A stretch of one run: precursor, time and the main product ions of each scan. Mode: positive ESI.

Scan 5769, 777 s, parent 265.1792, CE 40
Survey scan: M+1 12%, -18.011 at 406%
strong (>30%): 92.0762 57.0702
medium (5-30%): 265.1790 223.5656 167.2251 71.2467 65.4435 55.8632

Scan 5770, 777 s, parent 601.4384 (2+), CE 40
strong (>30%): 103.0757 89.0597
medium (5-30%): 903.6115 884.6573 840.0828 486.1126 347.2275 343.0894 225.1656 205.1433 191.1282 173.1539 159.1376 147.1012 133.0856 115.1115 110.2669 101.0961 101.0600

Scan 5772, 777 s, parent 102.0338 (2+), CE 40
strong (>30%): 60.0447
medium (5-30%): 88.0231 79.0178 76.5151 67.5101 61.0399 59.0607 56.9651
weak (<5%): 61.0479

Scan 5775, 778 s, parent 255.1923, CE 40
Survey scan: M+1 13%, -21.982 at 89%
strong (>30%): 255.1922
medium (5-30%): 146.8267 109.1013 92.0829

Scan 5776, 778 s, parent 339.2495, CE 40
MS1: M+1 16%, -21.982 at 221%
strong (>30%): 339.2501
medium (5-30%): 196.9502 176.4886 82.6079 67.1299 60.8285

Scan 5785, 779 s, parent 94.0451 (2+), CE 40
strong (>30%): 80.0344 71.0291
medium (5-30%): 82.5371 80.5351 72.0279 71.5296 68.5266 62.0240 59.5214
weak (<5%): 81.0331

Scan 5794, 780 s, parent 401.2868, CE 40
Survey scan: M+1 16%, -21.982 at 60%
strong (>30%): 401.2856
medium (5-30%): 260.5424 248.4070 208.5828 86.0963 82.3695 80.0927 60.7278 60.1726 57.4657
weak (<5%): 103.5093 93.7176 60.4928

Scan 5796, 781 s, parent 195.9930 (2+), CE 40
strong (>30%): 178.9910 167.9726 155.9745 149.9615 144.9828 143.9748 131.9741 131.9510 125.9643 119.9510 113.9635 102.9482 85.9454 72.9372 51.9404
medium (5-30%): 296.4118 212.2338 179.9927 172.9780 153.9594 142.9671 126.9726 120.9592 103.9558 102.9420 101.9398 90.9481 84.9375 83.9297 75.2297 71.9404 68.9429 67.9350 61.7555 51.8811

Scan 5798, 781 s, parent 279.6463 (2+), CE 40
strong (>30%): 473.1976 337.2052 210.9215 172.9519 154.9418
medium (5-30%): 414.1516 310.5899 192.9116 190.9624 184.0734 167.5564 138.5301 124.9996 121.4588 101.7574 92.0762 86.0964 79.0546 77.4314 62.5713 56.9651 52.3260

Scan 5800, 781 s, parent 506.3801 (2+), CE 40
strong (>30%): 103.0755 89.0597
medium (5-30%): 667.0557 559.4210 271.2930 270.3436 180.9083 159.1376 155.0498 153.3187 133.0863 131.6690 124.0257 115.1111 101.0965 87.0440 73.0286

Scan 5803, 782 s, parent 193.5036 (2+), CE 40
strong (>30%): 155.9742 143.9747 135.0441 125.9636 102.9482
medium (5-30%): 384.0891 260.8138 231.6447 178.9902 149.4474 147.6679 129.9168 126.9633 105.2704 88.7642 85.1469 84.9375 71.8866 58.0655 56.5372

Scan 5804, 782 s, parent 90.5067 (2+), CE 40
strong (>30%): 119.0077 112.7515 111.4570 84.7773 61.5599 54.1086

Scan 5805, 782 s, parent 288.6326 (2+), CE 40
strong (>30%): 184.0732 124.0872 86.0963 81.0698 69.0702 67.0543 55.0544
medium (5-30%): 571.7935 400.0785 271.9819 240.0991 215.9576 213.9417 175.1704 124.9998 95.0856 79.0540 61.7412 57.1982

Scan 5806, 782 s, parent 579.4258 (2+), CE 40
strong (>30%): 103.0755 89.0595
medium (5-30%): 969.5386 586.6952 213.1806 159.1368 135.7054 133.0854 113.9814 101.0929 101.0599 88.7745 87.0806 87.0441

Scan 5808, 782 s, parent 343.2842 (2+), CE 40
strong (>30%): 264.2678 184.0733 86.0966
medium (5-30%): 459.8234 389.3723 334.1892 243.5047 144.8909 136.5907 124.9998 120.9788 109.6370 107.4943 92.0827 83.2627 82.0650 74.4053 63.6961

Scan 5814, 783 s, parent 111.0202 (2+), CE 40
strong (>30%): 115.9636 113.9635 97.0096 88.0043 87.0041
medium (5-30%): 133.9750 131.9745 106.0146 99.5117 98.0073 96.0092 89.0020
weak (<5%): 116.9723 108.5179 72.9372

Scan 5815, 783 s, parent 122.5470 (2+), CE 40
strong (>30%): 88.0231 79.0179 76.5152 67.5100 56.9651
medium (5-30%): 99.5309 97.0285 90.5258 88.5249 70.0126 58.5048

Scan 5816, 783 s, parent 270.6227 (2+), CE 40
strong (>30%): 477.7653 440.8314 374.0987 365.7644 172.9531 55.3485

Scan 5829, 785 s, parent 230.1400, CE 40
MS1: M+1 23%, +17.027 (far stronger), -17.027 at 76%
strong (>30%): 230.1404 121.9726 120.9646
medium (5-30%): 175.8497

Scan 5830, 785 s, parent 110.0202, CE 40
strong (>30%): 97.0096 96.0092 87.0040
medium (5-30%): 88.0038 74.9978 72.9373

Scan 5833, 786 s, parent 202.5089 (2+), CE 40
strong (>30%): 365.0424 355.2951 102.6013 102.1728 95.2130 76.1800

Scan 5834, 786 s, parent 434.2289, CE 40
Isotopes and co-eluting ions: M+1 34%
strong (>30%): 93.0369 91.0575 77.0418
medium (5-30%): 411.2119 95.0157 79.0210 75.0261 73.0467 61.0106 59.0496 59.0315
weak (<5%): 151.9226 116.0521 96.0537

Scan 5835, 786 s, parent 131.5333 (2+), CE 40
strong (>30%): 97.0095 88.0043
medium (5-30%): 133.9745 117.9594 116.9719 115.9641 108.5175 106.0146 100.5100 99.5121 98.0072 89.0021 87.0040
weak (<5%): 138.9798 97.5116

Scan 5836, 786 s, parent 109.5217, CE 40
strong (>30%): 96.0092 87.0040
medium (5-30%): 84.0027 74.9976 72.9369
weak (<5%): 90.9477 86.0065 77.9988

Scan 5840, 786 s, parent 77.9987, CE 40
strong (>30%): 60.0449
medium (5-30%): 63.6096 55.2041 52.2650 52.0187 50.8009

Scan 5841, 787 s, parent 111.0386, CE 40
strong (>30%): 97.0096 88.0041 87.0040
medium (5-30%): 106.0142 98.0070

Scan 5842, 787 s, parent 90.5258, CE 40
strong (>30%): 88.6662 57.3795 52.5452

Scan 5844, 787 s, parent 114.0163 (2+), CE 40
strong (>30%): 80.0344 71.0291
medium (5-30%): 123.9643 100.0059 99.0060 91.0006 90.0008 82.5371 80.5349 74.0602 71.5295 68.5267
weak (<5%): 119.9569 59.5215

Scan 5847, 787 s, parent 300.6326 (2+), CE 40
strong (>30%): 184.0732 138.5295 124.9997 104.1067 86.0964
medium (5-30%): 294.1085 290.6286 280.1481 279.6466 256.0942 256.0022 240.0994 214.9407 183.0309 169.0156 167.0003 166.5426 163.0159 157.5378 157.0158 154.9995 149.0109 140.9842 131.0007 116.9848 105.0696 93.0700 91.0543 81.0698 79.0543 71.0730 67.0543 60.0811 56.9650

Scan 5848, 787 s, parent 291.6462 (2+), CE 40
strong (>30%): 343.1949 291.6465 184.0732 138.5295 104.1070 86.0963 56.9651
medium (5-30%): 479.1840 282.6435 240.0990 228.9777 216.9797 198.9666 172.9519 166.5426 157.5377 154.9412 149.0121 131.0013 129.5241 124.9996 112.9910 95.0856 93.0700 91.0543 85.1011 81.0698 79.0543 71.0855 71.0731 69.0701 67.0543 60.0810 57.0700 55.0546
weak (<5%): 105.0699

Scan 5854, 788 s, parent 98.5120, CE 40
strong (>30%): 57.0451
medium (5-30%): 72.0445 57.0531 56.0498

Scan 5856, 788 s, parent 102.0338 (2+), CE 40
strong (>30%): 60.0448
medium (5-30%): 88.0232 76.5152 61.0479 61.0399 59.0607 56.9651
weak (<5%): 67.5100

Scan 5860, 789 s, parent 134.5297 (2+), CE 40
strong (>30%): 100.0058 99.0059 91.0006 90.0008
medium (5-30%): 139.9671 137.9676 121.9661 121.9570 120.9654 119.9572 110.5138 109.0114 108.0115 102.5085 101.5085 90.5027

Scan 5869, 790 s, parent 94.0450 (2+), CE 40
strong (>30%): 80.0343 71.0291
medium (5-30%): 82.5373 80.5350 72.0280 71.5297 68.5265 59.5213

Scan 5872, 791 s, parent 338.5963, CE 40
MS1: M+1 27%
strong (>30%): 191.1012 185.4875 131.6303 95.4388 90.4993 57.0704

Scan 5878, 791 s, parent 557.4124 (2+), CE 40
strong (>30%): 973.0851 846.8228 807.0496 553.6551 545.7435 220.0883 167.2826 163.0653 159.1375 103.0753 89.0599 87.0807

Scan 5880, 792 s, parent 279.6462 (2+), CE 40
strong (>30%): 279.6462 210.9216 184.0734 157.5376 138.5293 104.1067 95.0856 86.0964 81.0698 67.0543 56.9651
medium (5-30%): 490.7113 488.5602 365.3083 337.2032 224.5635 216.9763 166.5430 161.4106 149.0125 138.5194 124.9995 109.1014 84.2395 67.3070 55.0547 52.0504

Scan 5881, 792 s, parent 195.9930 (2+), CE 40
strong (>30%): 178.9910 172.9779 155.9745 149.9614 143.9745 126.9720 125.9644 113.9635 102.9483 85.9454 84.9375 72.9374 68.9429 67.9350
medium (5-30%): 287.6660 167.9721 156.9759 153.9589 144.9829 141.9594 132.9587 132.0143 131.9747 131.9510 119.9509 118.9431 111.5463 103.9561 101.9403 98.7774 96.9381 90.9478 81.8759 63.6920 57.2563 51.9403

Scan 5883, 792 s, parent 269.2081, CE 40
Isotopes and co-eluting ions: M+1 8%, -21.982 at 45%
strong (>30%): 269.2077
medium (5-30%): 222.2426 145.1077 111.0658 61.9923

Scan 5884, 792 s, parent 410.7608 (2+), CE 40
strong (>30%): 478.3264 343.1951 86.0964
medium (5-30%): 502.3307 337.2054 320.7543 193.6803 164.9794 145.5890 136.4635 124.9996 59.0496

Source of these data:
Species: Canis lupus familiaris
Acquired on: Thermo Q Exactive Orbitrap
Material: serum
Sample: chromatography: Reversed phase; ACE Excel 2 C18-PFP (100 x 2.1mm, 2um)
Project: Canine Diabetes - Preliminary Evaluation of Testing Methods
